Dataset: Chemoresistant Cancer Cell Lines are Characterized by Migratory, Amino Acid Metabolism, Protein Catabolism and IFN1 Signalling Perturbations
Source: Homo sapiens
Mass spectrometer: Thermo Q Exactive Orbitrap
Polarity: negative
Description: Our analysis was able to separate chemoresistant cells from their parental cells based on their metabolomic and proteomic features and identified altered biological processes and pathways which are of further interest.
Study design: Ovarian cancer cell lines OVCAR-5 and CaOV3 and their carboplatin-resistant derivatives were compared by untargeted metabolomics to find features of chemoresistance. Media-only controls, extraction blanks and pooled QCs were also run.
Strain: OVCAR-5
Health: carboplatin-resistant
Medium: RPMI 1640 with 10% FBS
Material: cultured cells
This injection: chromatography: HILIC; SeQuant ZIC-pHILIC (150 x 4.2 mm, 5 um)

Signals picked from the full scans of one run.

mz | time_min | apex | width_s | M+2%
116.0714 | 15.12 | 3.0e5 | 5 | -
226.9234 | 15.12 | 2.7e5 | 11 | -
90.0276 | 15.14 | 1.3e6 | 64 | -
656.6017 | 15.14 | 4.0e5 | 13 | -
484.6660 | 15.14 | 3.3e5 | 17 | -
553.7033 | 15.14 | 3.0e5 | 8 | -
214.8731 | 15.14 | 2.8e5 | 9 | -
636.6391 | 15.15 | 4.8e5 | 10 | -
92.9189 | 15.15 | 3.8e5 | 16 | -
592.6272 | 15.15 | 3.3e5 | 12 | -
407.8830 | 15.15 | 3.1e5 | 5 | -
349.9244 | 15.15 | 2.7e5 | 7 | -
745.9701 | 15.15 | 2.6e5 | 11 | -
686.0136 | 15.17 | 1.3e6 | 14 | -
232.0101 | 15.17 | 1.0e6 | 11 | -
267.9870 | 15.17 | 8.5e5 | 9 | -
590.6307 | 15.17 | 4.6e5 | 12 | -
743.9736 | 15.17 | 4.6e5 | 8 | -
327.9426 | 15.17 | 4.1e5 | 5 | -
96.9816 | 15.17 | 3.6e5 | 11 | -
544.6228 | 15.17 | 2.9e5 | 10 | -
610.5934 | 15.17 | 2.7e5 | 6 | -
325.9460 | 15.18 | 6.0e5 | 8 | -
289.9690 | 15.18 | 5.7e5 | 13 | -
488.6857 | 15.18 | 3.6e5 | 9 | -
269.9839 | 15.18 | 3.3e5 | 9 | -
210.0283 | 15.20 | 2.5e6 | 11 | -
302.5332 | 15.20 | 1.1e6 | 16 | -
154.9281 | 15.20 | 4.9e5 | 13 | -
481.7285 | 15.20 | 4.4e5 | 9 | -
688.0126 | 15.20 | 4.2e5 | 16 | -
400.8388 | 15.20 | 4.2e5 | 45 | -
347.9272 | 15.20 | 4.1e5 | 9 | -
632.6230 | 15.20 | 3.0e5 | 6 | -
650.0380 | 15.21 | 5.0e5 | 14 | -
707.9945 | 15.21 | 3.8e5 | 7 | -
702.6101 | 15.21 | 3.4e5 | 18 | -
182.9309 | 15.21 | 3.3e5 | 8 | -
544.7274 | 15.21 | 2.9e5 | 14 | -
500.7548 | 15.21 | 2.4e5 | 6 | -
